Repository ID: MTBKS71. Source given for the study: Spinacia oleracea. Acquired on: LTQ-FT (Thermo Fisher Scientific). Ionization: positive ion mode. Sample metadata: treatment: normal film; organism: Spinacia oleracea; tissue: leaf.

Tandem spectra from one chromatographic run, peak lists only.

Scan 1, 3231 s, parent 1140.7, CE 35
879.3=1.24
880.5=1.82
914.6=1.29
915.5=1.12
1010.5=3.57
1011.5=4.46
1053.6=2.97
1054.5=4.49
1081.5=67.87
1082.5=100.00
1083.6=4.33
1111.5=1.66
1112.6=2.92
1121.5=24.33
1122.5=44.78
1123.6=1.34

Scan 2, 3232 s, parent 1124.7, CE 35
863.4=1.31
864.4=2.80
899.6=1.72
912.7=1.01
949.6=2.01
967.7=1.20
994.7=3.42
995.6=7.90
1038.1=2.80
1038.7=5.22
1062.7=2.04
1065.7=33.69
1066.6=100.00
1067.5=9.06
1096.5=3.44
1105.6=3.92
1106.6=26.17
1107.7=1.78

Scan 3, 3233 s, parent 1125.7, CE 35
768.4=1.17
863.4=1.41
864.5=3.80
865.6=2.42
882.5=1.38
899.5=1.72
900.5=1.31
912.6=1.21
949.6=1.55
950.6=1.91
967.7=1.10
968.6=1.13
994.6=1.47
995.6=7.33
996.5=9.17
1038.6=3.96
1039.6=6.16
1062.6=2.29
1063.7=1.57
1065.9=13.98
1066.7=80.47
1067.6=100.00
1068.6=4.52
1096.5=2.87
1097.6=3.16
1106.6=20.64
1107.6=30.86
1108.7=1.35

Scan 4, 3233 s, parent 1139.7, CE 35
879.5=1.13
914.6=1.50
1010.5=4.55
1053.5=4.73
1077.7=1.05
1081.5=100.00
1082.5=9.24
1111.4=2.95
1121.5=36.01
1122.6=3.47

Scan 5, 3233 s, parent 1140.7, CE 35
879.4=1.45
880.5=1.04
915.6=1.72
983.6=1.03
1010.5=3.27
1011.6=5.08
1053.6=2.05
1054.6=5.78
1081.5=62.94
1082.5=100.00
1083.6=4.10
1094.6=1.14
1111.5=1.78
1112.7=2.28
1121.6=26.68
1122.5=38.79
1123.6=1.58

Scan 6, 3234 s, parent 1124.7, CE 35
863.5=2.44
864.5=3.28
882.5=1.15
898.5=2.72
899.6=2.04
948.5=1.66
949.5=2.17
994.5=3.82
995.5=9.01
1037.7=3.11
1038.6=5.02
1062.7=2.18
1065.6=45.29
1066.6=100.00
1067.6=7.93
1078.6=1.01
1095.7=1.39
1096.6=3.50
1105.6=10.59
1106.6=26.90
1107.7=1.80

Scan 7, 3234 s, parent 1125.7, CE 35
768.4=1.25
786.6=1.19
864.5=3.45
865.5=2.87
882.2=1.30
883.6=1.62
899.6=1.97
900.6=1.60
949.7=1.11
950.6=2.37
968.6=1.19
995.5=7.81
996.5=8.19
1038.6=4.43
1039.5=6.16
1062.8=1.36
1063.7=2.11
1066.5=87.35
1067.6=100.00
1068.6=4.02
1096.7=3.52
1097.6=3.53
1106.6=17.47
1107.6=28.39
1108.6=1.49

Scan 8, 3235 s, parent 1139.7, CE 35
879.3=2.01
914.5=1.99
1010.5=4.77
1053.5=5.21
1081.5=100.00
1082.5=7.63
1111.4=2.42
1121.5=39.01
1122.5=3.27

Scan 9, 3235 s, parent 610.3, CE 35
174.2=2.97
192.2=2.19
195.1=17.68
196.1=1.98
224.1=3.02
236.2=8.51
336.3=3.10
337.3=1.64
348.2=1.86
365.2=12.52
366.3=5.08
368.2=10.35
369.2=1.95
380.2=1.65
397.2=93.80
398.2=21.70
404.2=2.09
413.3=2.10
434.2=2.77
435.5=1.80
436.2=11.13
437.3=2.70
448.2=100.00
449.3=24.16
577.2=22.06
578.3=8.86
591.3=3.07
592.3=2.99

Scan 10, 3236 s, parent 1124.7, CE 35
767.3=1.52
768.5=1.04
785.4=1.12
863.5=3.56
864.5=4.07
881.4=1.39
898.5=2.08
899.5=2.20
948.7=2.36
949.7=1.83
966.6=1.47
967.6=1.57
994.5=7.06
995.5=8.32
1037.5=4.70
1038.6=6.50
1061.7=1.71
1062.6=1.91
1065.6=92.68
1066.6=100.00
1067.7=4.14
1078.6=1.27
1095.6=3.90
1096.6=3.37
1105.6=21.14
1106.6=28.66
1107.6=1.79

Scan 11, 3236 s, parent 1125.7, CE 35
769.5=1.08
863.6=1.75
864.5=5.06
865.4=3.81
882.4=1.08
899.4=2.25
900.6=1.27
949.6=2.73
950.6=2.98
967.7=1.86
968.7=1.09
994.7=2.52
995.5=8.67
996.6=8.05
1038.7=4.17
1039.7=5.69
1062.5=1.65
1063.6=2.49
1065.8=11.99
1066.6=94.63
1067.6=100.00
1068.5=4.92
1079.1=1.51
1096.5=3.16
1097.6=3.33
1106.5=24.01
1107.6=28.91
1108.6=1.44

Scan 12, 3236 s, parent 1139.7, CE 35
879.3=1.41
914.5=1.79
1010.5=4.33
1053.5=5.19
1081.5=100.00
1082.6=7.10
1111.6=2.44
1121.5=37.23
1122.6=2.48

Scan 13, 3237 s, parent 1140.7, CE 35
879.4=1.73
880.4=1.72
914.4=1.75
915.5=1.52
1010.5=4.34
1011.5=5.50
1053.5=3.70
1054.6=5.15
1078.6=1.15
1081.5=83.50
1082.5=100.00
1083.6=4.06
1111.5=2.09
1112.5=2.91
1121.5=29.74
1122.5=40.23
1123.6=1.97

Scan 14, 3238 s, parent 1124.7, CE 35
863.5=3.71
864.5=3.07
881.5=1.30
898.5=1.87
899.5=2.13
948.5=1.66
949.5=2.29
967.6=1.17
994.5=7.19
995.6=8.22
1037.6=3.58
1038.5=5.56
1061.5=1.38
1062.7=1.97
1065.5=75.88
1066.6=100.00
1067.6=4.68
1095.5=2.25
1096.5=3.46
1105.5=17.22
1106.5=25.54
1107.5=1.28

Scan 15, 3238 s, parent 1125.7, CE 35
864.5=2.64
865.5=3.14
899.5=1.30
900.6=1.32
949.6=1.33
950.6=2.36
994.8=1.42
995.6=5.50
996.5=8.18
1038.6=3.69
1039.6=6.05
1062.6=1.28
1063.7=2.16
1066.5=67.58
1067.6=100.00
1068.5=3.52
1079.6=1.10
1096.6=1.78
1097.7=3.52
1106.6=15.89
1107.6=27.05

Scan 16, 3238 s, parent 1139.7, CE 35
879.3=1.48
914.2=1.50
1010.5=4.89
1053.6=4.77
1081.5=100.00
1082.5=7.94
1111.5=2.40
1121.5=36.65
1122.7=1.95

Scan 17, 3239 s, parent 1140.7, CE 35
879.3=2.29
880.6=1.21
914.5=2.60
915.6=1.58
1010.6=5.33
1011.5=3.91
1053.5=4.34
1054.5=5.00
1078.5=1.23
1081.6=99.17
1082.5=100.00
1083.6=4.71
1111.5=2.61
1112.6=3.71
1121.6=33.74
1122.6=42.16
1123.5=1.87

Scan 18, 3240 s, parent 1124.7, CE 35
767.4=1.34
863.5=2.96
864.5=2.44
881.7=1.11
898.4=1.43
899.5=1.44
948.6=1.59
949.6=2.05
994.5=8.20
995.6=8.48
1037.6=4.06
1038.6=6.39
1062.8=1.92
1065.5=69.14
1066.5=100.00
1067.5=4.41
1095.6=2.30
1096.6=3.87
1105.6=15.54
1106.6=25.07
1107.5=1.71

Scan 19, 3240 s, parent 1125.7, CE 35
768.9=1.24
863.6=1.15
864.5=3.95
865.4=2.55
883.6=1.14
899.5=1.66
900.5=1.45
949.7=1.51
950.6=2.09
968.5=1.21
994.8=1.57
995.6=6.90
996.5=7.78
1023.8=1.09
1038.6=3.79
1039.6=7.02
1062.7=1.06
1063.7=2.31
1065.7=7.97
1066.7=79.35
1067.6=100.00
1068.6=5.00
1096.4=2.21
1097.7=3.16
1106.6=17.48
1107.6=31.59
1108.7=1.95

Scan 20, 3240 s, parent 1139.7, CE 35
879.4=1.31
914.4=1.60
1010.5=3.72
1053.5=4.79
1077.5=1.03
1081.5=100.00
1082.6=8.58
1111.6=1.84
1121.5=36.35
1122.5=3.15

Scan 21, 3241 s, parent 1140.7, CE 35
879.5=1.07
880.5=1.37
914.4=1.52
915.4=1.63
1010.4=3.62
1011.5=4.19
1053.6=3.36
1054.5=4.73
1081.5=55.42
1082.5=100.00
1083.5=4.98
1111.6=1.06
1112.7=2.59
1121.6=19.75
1122.6=39.60
1123.5=1.93

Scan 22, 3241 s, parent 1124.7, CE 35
863.5=2.45
864.5=3.54
882.5=1.01
898.6=1.32
899.6=1.88
912.7=1.11
949.1=1.73
949.7=1.22
967.6=1.16
994.6=3.27
995.6=9.77
1022.7=1.20
1037.7=3.11
1038.6=6.60
1062.8=1.97
1065.7=48.71
1066.6=100.00
1067.6=7.51
1078.6=1.16
1095.6=1.07
1096.6=4.38
1105.7=10.47
1106.6=29.64
1107.7=1.55

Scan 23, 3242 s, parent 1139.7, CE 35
879.5=1.32
914.4=1.41
1010.5=5.16
1053.4=3.97
1054.6=1.09
1077.5=1.48
1081.5=100.00
1082.5=7.79
1111.6=3.29
1121.5=34.77
1122.6=3.16

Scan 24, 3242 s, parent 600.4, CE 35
195.2=14.00
207.1=16.44
209.2=16.11
221.1=49.07
222.2=14.54
223.3=14.45
233.2=13.49
235.4=13.12
273.2=14.15
281.3=11.06
299.3=12.70
313.2=15.76
364.2=15.84
365.2=15.52
377.2=16.46
391.4=12.85
402.4=10.86
419.2=12.54
441.1=13.40
489.2=14.58
506.6=10.49
507.3=100.00
508.3=87.74
525.3=11.49
543.4=12.21
563.5=17.93
581.4=86.72
582.3=97.17

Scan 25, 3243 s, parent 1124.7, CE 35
863.5=1.56
864.4=3.19
948.5=1.31
949.6=2.17
967.6=1.08
994.4=3.09
995.5=7.46
1037.5=1.74
1038.6=5.91
1062.6=2.14
1065.5=30.69
1066.5=100.00
1067.4=6.12
1095.6=1.30
1096.6=3.32
1105.6=6.91
1106.6=27.86
1107.7=2.11

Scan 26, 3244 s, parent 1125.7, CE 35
769.5=1.01
864.5=2.32
865.4=3.10
899.5=1.73
900.6=2.19
949.6=1.01
950.5=1.90
995.5=4.13
996.5=7.91
1038.5=2.73
1039.6=6.69
1063.6=1.66
1066.5=49.61
1067.6=100.00
1068.6=4.06
1096.6=1.34
1097.7=4.02
1106.7=10.30
1107.6=27.61
1108.5=1.17

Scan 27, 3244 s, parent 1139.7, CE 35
879.4=1.80
897.4=1.00
914.4=1.33
1010.4=5.73
1053.5=4.83
1081.5=100.00
1082.5=11.37
1111.6=2.85
1121.5=35.52
1122.6=5.02

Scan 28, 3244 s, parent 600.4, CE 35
203.2=7.97
209.1=13.59
211.1=8.47
221.2=36.65
222.2=18.23
223.3=10.65
225.2=8.65
233.4=10.62
237.4=10.48
247.2=10.75
273.2=8.11
287.2=9.01
299.1=14.36
364.5=8.57
365.3=8.81
377.3=9.30
378.4=8.40
391.1=15.59
392.2=16.69
419.3=8.26
507.3=72.61
508.3=89.84
526.6=8.10
544.3=9.27
563.5=13.75
564.5=14.62
581.3=47.19
582.3=100.00

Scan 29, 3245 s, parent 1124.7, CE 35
768.5=1.13
863.5=2.30
864.4=2.99
881.5=1.05
882.5=1.05
898.4=1.20
899.5=2.00
912.5=1.08
948.6=1.54
949.5=2.34
994.5=4.83
995.5=6.57
1037.6=3.02
1038.5=6.41
1061.7=1.53
1062.7=1.94
1065.5=57.42
1066.6=100.00
1067.6=5.02
1095.7=1.44
1096.6=3.14
1105.6=12.38
1106.6=24.54
1107.6=1.71

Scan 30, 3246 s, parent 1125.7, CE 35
768.4=1.05
863.4=1.11
864.4=3.26
865.4=2.32
899.5=1.87
949.8=1.56
950.6=1.63
995.6=8.28
996.6=4.99
1038.6=4.12
1039.6=4.06
1062.7=1.70
1063.7=1.15
1066.5=100.00
1067.6=73.24
1068.7=1.76
1096.5=3.38
1097.6=2.47
1106.6=23.56
1107.6=19.67
